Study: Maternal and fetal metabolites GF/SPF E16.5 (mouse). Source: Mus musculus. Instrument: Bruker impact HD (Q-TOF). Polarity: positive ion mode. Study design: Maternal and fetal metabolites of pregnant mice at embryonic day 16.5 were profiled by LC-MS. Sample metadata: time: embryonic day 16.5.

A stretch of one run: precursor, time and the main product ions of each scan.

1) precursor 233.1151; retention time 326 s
mz,intensity
233.1148,999
227.0956,67
222.0903,93
214.1579,75
212.0084,75
192.0795,85
174.0684,93
163.0315,72
150.9373,85
145.0675,95

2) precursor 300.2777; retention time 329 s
mz,intensity
300.2766,999
275.0295,157
263.7325,139
256.2152,199
252.9876,153
241.9858,185
216.1149,153
193.0188,148
179.0527,148
103.0799,199

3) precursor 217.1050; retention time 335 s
mz,intensity
217.1037,999
206.0350,89
196.0175,100
192.9774,100
187.0659,92
175.0851,178
158.9818,92
158.0175,85
150.9798,199
98.9730,110

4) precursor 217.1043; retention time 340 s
mz,intensity
217.1047,999
213.0313,143
193.0243,139
181.1667,111
175.0428,123
174.9547,119
159.0103,115
158.0118,166
139.9993,135
132.9600,115

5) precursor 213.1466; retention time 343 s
mz,intensity
213.1451,999
211.1059,64
172.9578,66
166.1259,153
160.0293,71
150.9647,112
145.0390,66
137.0190,62
125.9923,146
85.1061,59

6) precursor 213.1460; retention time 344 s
mz,intensity
213.1454,999
209.9794,52
203.0034,50
189.9711,139
163.0728,67
150.9686,44
150.9031,44
125.9868,106
109.0975,62
81.0725,46

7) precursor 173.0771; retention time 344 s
mz,intensity
173.0777,999
168.9900,90
155.9687,112
145.1051,99
132.9581,112
131.9291,81
122.0152,166
112.0228,140

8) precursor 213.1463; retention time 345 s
mz,intensity
213.1458,999
195.1040,114
187.9427,111
176.0798,121
173.9607,107
131.9312,143
130.9930,114
129.9347,114
111.0458,96
84.9600,171

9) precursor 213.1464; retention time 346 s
mz,intensity
213.1449,999
208.1055,124
195.1221,186
191.9753,157
172.9538,116
166.9875,120
117.9998,128
111.9038,124
109.1022,140
102.9696,149

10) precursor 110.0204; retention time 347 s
mz,intensity
107.0171,99
100.0106,243
99.0113,720
96.9898,333
96.0086,513
87.0048,999
86.8861,261
81.0509,252
77.9994,315

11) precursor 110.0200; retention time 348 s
mz,intensity
107.0172,256
100.0124,191
99.0120,210
98.0140,309
97.9982,171
96.0096,243
95.0092,230
87.0041,999
77.9985,453

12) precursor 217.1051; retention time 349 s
mz,intensity
217.1044,999
193.0075,124
174.9794,124
170.9946,96
159.0136,188
154.0747,96
150.9834,135
140.0014,103
134.9644,145
124.0313,142

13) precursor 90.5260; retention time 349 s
mz,intensity
87.6661,60
87.5034,68
87.0043,999
82.4421,108

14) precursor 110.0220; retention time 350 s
mz,intensity
107.0036,470
99.0127,808
88.0032,353
87.0046,999
78.9969,470
77.9992,558
77.0019,367

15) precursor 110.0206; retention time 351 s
mz,intensity
108.0202,465
99.0270,561
99.0119,356
97.0097,944
96.0083,807
87.0737,246
87.0030,999
86.0068,315
83.0006,835
77.9991,534

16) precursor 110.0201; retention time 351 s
mz,intensity
107.0126,182
99.9486,555
99.0129,545
96.0619,121
96.0093,596
87.0047,999
77.9994,656

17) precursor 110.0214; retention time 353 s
mz,intensity
99.9500,239
98.0128,644
96.0114,248
89.0056,206
87.0039,999
82.9940,281
78.0006,471

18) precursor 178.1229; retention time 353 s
mz,intensity
178.1247,999
168.9228,109
159.9677,79
151.0726,75
150.8426,88
142.9828,67
136.9612,117
131.0878,84
119.0478,71
98.9768,109

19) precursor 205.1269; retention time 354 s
mz,intensity
205.1280,999
187.1137,761
186.0206,164
183.0128,242
182.1195,208
181.9937,117
168.1218,151
124.1579,160
121.0306,121
95.0830,121

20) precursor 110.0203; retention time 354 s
mz,intensity
98.0183,410
96.0089,161
90.9407,131
87.0054,999
78.0006,208

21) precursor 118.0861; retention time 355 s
mz,intensity
118.0878,999
98.9734,100

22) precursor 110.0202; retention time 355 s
mz,intensity
107.0115,345
100.9452,75
99.0103,238
96.0096,159
87.0040,999
86.0066,294

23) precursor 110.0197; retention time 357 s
mz,intensity
106.0165,337
99.0130,449
98.1243,270
96.9997,281
96.0069,393
87.0056,999
82.9951,382
78.9998,270
77.9991,674

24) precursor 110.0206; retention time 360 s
mz,intensity
99.9485,143
95.0110,193
88.0242,277
88.0043,285
87.0061,999
82.9921,479

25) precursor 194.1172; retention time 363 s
mz,intensity
194.1151,999
177.1248,92
156.0034,140
153.9784,70
150.1100,97
149.0196,86
135.0423,105
134.0682,197
129.0731,73
117.9948,78

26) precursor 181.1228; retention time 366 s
mz,intensity
181.1209,999
176.0213,152
164.1146,80
158.0134,279
141.9717,62
141.9567,99
139.9989,101
116.9864,77
107.0410,60
98.9758,321

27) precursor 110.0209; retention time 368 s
mz,intensity
108.0190,68
100.0346,150
100.0088,125
99.0126,243
87.0035,999
77.9995,264
77.0045,161

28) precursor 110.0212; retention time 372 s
mz,intensity
99.0128,672
98.0122,52
96.0092,276
92.9610,129
87.0048,999
77.9990,181

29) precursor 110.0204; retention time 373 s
mz,intensity
108.0395,156
108.0198,172
99.9460,219
96.0098,843
89.0092,172
87.0046,999
86.9558,312
86.0093,390
83.0156,156
78.0003,234

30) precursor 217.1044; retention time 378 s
mz,intensity
217.1043,999
204.0333,145
185.0119,140
184.9837,198
183.0152,203
173.9907,159
155.9760,372
116.0011,188
100.9906,159
86.0988,198

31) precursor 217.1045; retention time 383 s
mz,intensity
217.1067,999
194.9992,67
193.0201,82
177.0109,125
174.9839,86
174.9550,73
152.9726,64
146.9734,104
132.9536,82
116.9953,67

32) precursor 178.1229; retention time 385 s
mz,intensity
178.1250,999
176.0908,64
153.0310,120
151.0753,100
137.9648,124
130.9989,108

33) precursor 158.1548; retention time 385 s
mz,intensity
158.1547,999
145.0491,81
139.0880,87
135.0566,94
135.0370,91
134.9899,94
117.9602,94
116.9872,175
114.9655,103
98.9745,84

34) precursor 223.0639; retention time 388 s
mz,intensity
223.0631,999
209.0149,217
207.0213,123
192.0098,120
191.0064,146
178.9967,116
167.0237,109
140.9570,101
135.9354,120
101.9280,105

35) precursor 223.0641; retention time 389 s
mz,intensity
223.0624,999
209.0072,319
208.0367,319
207.0347,462
200.9907,175
199.9958,282
190.9952,298
176.0253,223
140.0305,144
135.0458,186

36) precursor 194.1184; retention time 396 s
mz,intensity
194.1166,999
192.1079,134
181.0790,92
168.0363,87
158.0791,100
149.0198,87
133.0844,98
123.1219,89
110.0217,84
102.9887,81

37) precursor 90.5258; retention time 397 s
mz,intensity
87.0055,999
79.0130,74
77.9985,232

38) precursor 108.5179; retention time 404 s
mz,intensity
100.0303,744
96.0232,999
87.0023,588
82.9873,215

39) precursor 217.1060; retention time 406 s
mz,intensity
217.1041,999
212.9794,121
211.0250,125
198.9688,109
177.0043,133
174.9885,97
174.9607,101
173.9563,105
161.1015,129
140.0044,133

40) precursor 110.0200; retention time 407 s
mz,intensity
107.0181,126
100.9442,98
99.0329,135
99.0116,252
98.0161,131
97.0096,163
96.0111,345
87.0041,999
77.9990,285

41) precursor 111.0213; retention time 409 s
mz,intensity
99.0129,450
98.0233,161
87.0046,999
78.0020,285

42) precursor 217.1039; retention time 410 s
mz,intensity
217.1033,999
205.9811,122
191.0843,111
177.0095,147
176.1620,111
173.1158,155
162.0051,144
155.9786,125
150.9627,140
84.9181,96

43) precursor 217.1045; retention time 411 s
mz,intensity
217.1049,999
192.9754,119
183.9973,82
177.0458,103
174.9584,72
174.1333,105
173.9856,131
158.9946,63
112.1027,86
74.9316,68

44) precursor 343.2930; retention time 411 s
mz,intensity
308.1385,111
288.9212,114
241.2307,270
240.2316,999
235.0316,97
214.0246,173
156.0931,121
150.9323,107
145.0840,162
90.9691,111

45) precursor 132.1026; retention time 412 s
mz,intensity
132.1004,999
118.9069,52
105.0713,60
91.9709,49
91.9154,47
87.0991,77
86.0978,639
74.9318,60

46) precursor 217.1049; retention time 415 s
mz,intensity
217.1041,999
192.9951,73
182.0380,131
176.9981,111
176.9728,116
174.9955,73
173.9814,96
134.9972,73
133.9248,83
129.0711,93

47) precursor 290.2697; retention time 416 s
mz,intensity
290.2690,999
288.2919,82
278.0201,25
251.0074,18
243.2413,19
242.2478,261
228.2379,20
157.0561,17
129.0777,17
118.0878,18

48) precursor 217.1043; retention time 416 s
mz,intensity
217.1057,999
203.9960,121
193.0173,127
187.0244,184
174.9877,194
173.9739,84
159.0022,90
155.9811,94
151.9378,87
134.8844,104

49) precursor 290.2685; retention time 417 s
mz,intensity
290.2692,999
288.2982,112
281.1505,23
248.9931,23
243.2547,65
242.2471,142
146.0697,24
134.9636,23
104.0695,22
88.0422,25

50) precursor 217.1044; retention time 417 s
mz,intensity
217.1050,999
180.0547,90
176.9523,75
174.9581,117
170.9778,102
139.0057,119
132.0114,102
129.9982,126
117.0700,87
97.1002,75

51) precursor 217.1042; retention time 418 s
mz,intensity
217.1081,999
194.0145,113
180.9958,124
177.0092,113
169.9512,136
156.0780,128
140.0022,249
125.0384,128
116.9942,140
110.0301,163

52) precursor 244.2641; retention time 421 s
mz,intensity
244.2612,999
236.0640,156
233.0238,166
231.9966,81
210.1144,192
160.9377,101
154.9997,96
150.9774,227
138.9829,76
131.0024,146

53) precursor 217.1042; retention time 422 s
mz,intensity
217.1039,999
195.0187,93
176.9498,80
171.9924,146
159.0008,83
141.1275,166
127.0382,123
116.9926,77
102.9742,137
80.9432,83

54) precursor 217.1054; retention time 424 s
mz,intensity
217.1053,999
211.0270,213
196.0934,124
192.0720,142
170.9537,110
170.0158,110
158.9241,117
147.0769,135
142.0707,113
133.9312,117

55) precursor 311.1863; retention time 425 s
mz,intensity
311.1854,804
293.1706,356
291.1991,180
290.0162,132
266.0589,151
255.1211,474
237.1114,533
209.9476,165
209.1140,999
192.9898,132

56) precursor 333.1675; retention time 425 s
mz,intensity
333.1645,999
331.2186,163
320.0255,172
291.0522,167
276.0883,121
274.1248,116
248.9869,130
240.9971,130
139.0753,121
135.0496,144

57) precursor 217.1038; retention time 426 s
mz,intensity
217.1027,999
201.0453,122
193.0213,118
191.9757,146
186.0018,114
179.0541,146
178.9949,114
174.9822,138
174.9570,187
133.9672,154

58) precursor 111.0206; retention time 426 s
mz,intensity
99.0180,481
98.0087,144
97.0675,171
96.0108,171
87.0044,999
83.9935,182
78.9981,155

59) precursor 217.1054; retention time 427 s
mz,intensity
217.1032,999
193.0041,105
176.9544,101
171.0819,112
159.0060,101
156.9362,89
150.9675,89
140.0067,132
133.9683,85
115.9619,151

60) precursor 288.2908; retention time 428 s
mz,intensity
288.2908,999
286.2697,73
271.2830,75
223.1321,73
206.0119,70
192.9542,73
153.0942,87
106.0871,120
104.1085,89
88.0769,101

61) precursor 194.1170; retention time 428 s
mz,intensity
194.1155,999
183.9670,197
177.0264,101
170.9600,130
167.0390,151
159.1186,147
154.0652,105
153.9856,113
133.1016,130
111.0922,113

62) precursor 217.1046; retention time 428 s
mz,intensity
217.1064,999
197.0711,188
190.0269,147
177.1127,170
174.9775,206
164.8021,156
161.0310,147
149.0109,128
137.9982,128
84.9607,147

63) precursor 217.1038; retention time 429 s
mz,intensity
217.1060,999
201.1238,121
195.0058,117
192.1308,158
178.0572,143
158.0703,121
157.0777,117
144.9172,109
134.9638,113
111.0835,109

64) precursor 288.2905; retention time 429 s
mz,intensity
288.2885,999
277.8296,136
267.1399,95
255.1368,95
236.0489,92
209.1592,103
206.0099,89
204.9608,151
194.9125,98
121.0980,92

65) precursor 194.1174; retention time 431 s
mz,intensity
194.1162,999
172.9841,69
154.1052,85
153.9901,67
148.0923,64
148.0048,108
135.0446,293
128.9864,77
98.9766,87
87.0453,85

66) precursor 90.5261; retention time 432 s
mz,intensity
88.0246,217
87.0046,999
82.9973,143
79.0190,91
78.0012,115

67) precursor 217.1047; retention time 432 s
mz,intensity
217.1030,999
193.0484,141
182.1063,149
179.1268,145
176.9843,156
159.0125,145
142.9529,119
141.0038,111
134.9628,241
83.0820,111

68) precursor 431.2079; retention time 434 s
mz,intensity
397.0873,138
390.0058,125
367.2520,125
327.1849,165
297.1349,696
208.9061,170
184.0687,170
145.0640,134
133.0631,999
105.0696,120

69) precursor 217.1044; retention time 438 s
mz,intensity
217.1041,999
207.1074,139
205.9897,94
194.9791,91
194.0299,115
193.1021,94
192.9259,97
176.9820,94
157.0078,112
117.0247,118

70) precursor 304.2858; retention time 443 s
mz,intensity
304.2825,999
302.2664,91
256.2634,200
255.9994,80
227.0426,74
221.9777,62
203.9879,68
202.9570,83
177.0354,66
135.0035,58

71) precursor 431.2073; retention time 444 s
mz,intensity
411.2897,74
369.2023,73
297.1317,425
279.1242,152
241.9730,95
184.0700,106
151.0776,95
134.0674,172
133.0659,999
101.0642,79

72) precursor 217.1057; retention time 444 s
mz,intensity
217.1046,999
187.0892,124
176.0208,131
174.9520,105
169.9460,94
165.0072,98
160.0542,154
159.0084,124
133.9291,173
129.0649,113

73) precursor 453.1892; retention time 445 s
mz,intensity
453.1872,999
392.2555,74
369.2710,63
351.0539,66
337.9561,70
268.0903,83
264.0979,76
219.9890,70
156.9844,74
135.0100,68

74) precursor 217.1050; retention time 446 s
mz,intensity
217.1048,999
195.0271,116
190.0613,112
188.1006,131
153.9365,127
151.9654,108
146.1055,108
140.0006,216
107.0507,193
97.9663,150

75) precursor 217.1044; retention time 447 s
mz,intensity
217.1064,999
199.1157,82
185.1043,75
174.9592,91
164.1057,75
135.9285,80
133.9643,119
130.9984,72
98.9800,131
95.0890,70

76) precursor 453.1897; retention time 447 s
mz,intensity
453.1875,999
410.7650,138
410.1693,122
409.9755,83
409.1722,173
329.4047,85
313.2679,81
295.0951,78
175.1552,94
136.9316,104

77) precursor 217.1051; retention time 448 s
mz,intensity
217.1025,999
201.0512,86
192.9706,80
177.0079,110
169.0291,86
151.9417,77
145.9587,86
142.9469,86
140.9981,68
133.9222,110

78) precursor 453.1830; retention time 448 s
mz,intensity
453.1818,999
451.1947,159
419.3665,117
409.0115,117
401.1674,109
371.2648,113
353.0284,109
335.0178,109
281.0960,169
280.1759,106

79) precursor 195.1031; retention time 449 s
mz,intensity
195.1006,421
167.0691,999
163.0461,162
155.9749,221
151.1136,238
149.0586,335
135.0438,621
133.0882,162
121.9539,178
89.0608,173

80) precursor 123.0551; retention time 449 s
mz,intensity
123.0556,999
116.9728,19
115.9454,19
112.0194,16
111.0451,23
107.0596,17
105.0710,19
88.0246,27
82.0135,19

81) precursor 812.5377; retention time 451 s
mz,intensity
812.5356,657
810.5312,121
629.5402,127
628.5370,994
627.5370,999
626.5355,132
625.5154,268
341.3062,378
184.0742,422
155.0085,149

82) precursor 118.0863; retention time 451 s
mz,intensity
118.0864,999
76.9327,32

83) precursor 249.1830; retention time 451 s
mz,intensity
249.1831,999
216.0599,131
214.1001,142
210.9086,116
203.1497,138
196.9867,109
161.0465,109
135.0782,146
131.0865,153
107.0853,112

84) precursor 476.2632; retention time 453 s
mz,intensity
476.2669,211
416.2134,252
415.2128,802
415.1559,57
281.1372,155
178.1196,70
136.0842,58
135.0803,298
129.0526,140
119.0855,999

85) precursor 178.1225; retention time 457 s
mz,intensity
178.1207,999
167.0601,74
162.0739,74
159.9676,64
158.9933,67
149.0577,69
134.0687,104
130.9995,59
119.0482,363
91.0534,106

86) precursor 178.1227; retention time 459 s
mz,intensity
178.1211,999
159.0018,43
153.9388,43
144.0505,78
137.9921,100
135.9290,89
128.0553,103
126.0512,107
119.0517,68
76.0393,107

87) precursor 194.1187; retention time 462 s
mz,intensity
189.0466,247
170.9441,559
153.9395,422
151.1013,220
136.9600,385
135.0452,999
134.9645,220
133.0808,257
118.0804,247
102.9513,486

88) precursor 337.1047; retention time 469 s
mz,intensity
337.1009,999
335.1581,171
310.0095,103
304.0330,90
251.0844,97
243.0090,100
213.1593,122
181.1603,87
175.0402,110
145.0136,87

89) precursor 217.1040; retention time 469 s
mz,intensity
217.1067,999
197.1308,91
178.9856,88
174.9533,85
157.0851,79
155.1485,88
151.9408,148
133.9271,76
131.0854,103
131.0000,82

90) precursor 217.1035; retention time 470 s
mz,intensity
217.1053,999
213.9669,103
198.9030,79
195.0009,97
191.9669,63
176.9486,126
174.9079,84
159.0800,60
148.0882,63
116.9904,71

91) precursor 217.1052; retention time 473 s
mz,intensity
217.1048,999
184.9987,84
178.9980,61
153.9473,102
151.9839,61
150.0113,74
133.9273,133
130.9986,59
111.9890,61
84.9626,105

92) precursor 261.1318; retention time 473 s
mz,intensity
261.1316,999
245.2237,124
224.9720,109
224.1545,159
177.0184,99
163.0890,109
161.0586,139
159.0039,139
143.9980,124
104.1082,159

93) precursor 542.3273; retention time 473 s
mz,intensity
542.3297,586
509.9980,114
361.2081,140
318.8780,156
271.9917,114
189.0313,137
184.0733,999
183.9202,120
136.0605,127
104.1044,127

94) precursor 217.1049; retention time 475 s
mz,intensity
217.1038,999
209.0757,61
193.9710,87
193.1099,130
175.9784,68
152.9678,61
146.9977,61
133.9288,158
132.9671,57
101.0241,61

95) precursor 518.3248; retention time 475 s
mz,intensity
518.3296,999
516.3107,301
498.4970,372
454.3074,159
339.2863,209
304.7090,159
185.0777,226
184.0750,635
119.0926,176
104.1046,184

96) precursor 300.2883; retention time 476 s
mz,intensity
283.2782,156
283.2506,62
282.2794,999
264.2753,101
255.0012,57
252.2579,130
211.1992,71
135.0819,71
86.0558,59
83.0792,59

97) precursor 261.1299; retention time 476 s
mz,intensity
261.1291,999
259.1710,105
259.1197,118
255.0905,105
243.1492,109
231.0302,134
228.2307,189
192.9652,143
160.9271,134
98.9763,105

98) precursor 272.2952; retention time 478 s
mz,intensity
272.2936,999
262.1444,88
243.0417,66
237.9872,72
233.2606,113
203.9304,69
187.9802,69
167.9696,66
158.8097,127
134.9996,69

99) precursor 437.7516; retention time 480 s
mz,intensity
423.2997,447
394.2401,635
377.1676,776
374.3807,459
367.1891,799
351.8345,400
184.0771,999
136.9255,435
88.0406,623
85.1019,470

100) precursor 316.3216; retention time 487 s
mz,intensity
316.3214,999
296.2604,70
166.9469,68
152.0917,111
145.9928,82
145.0217,74
115.9583,72
102.0904,70
99.0891,61
97.9890,61
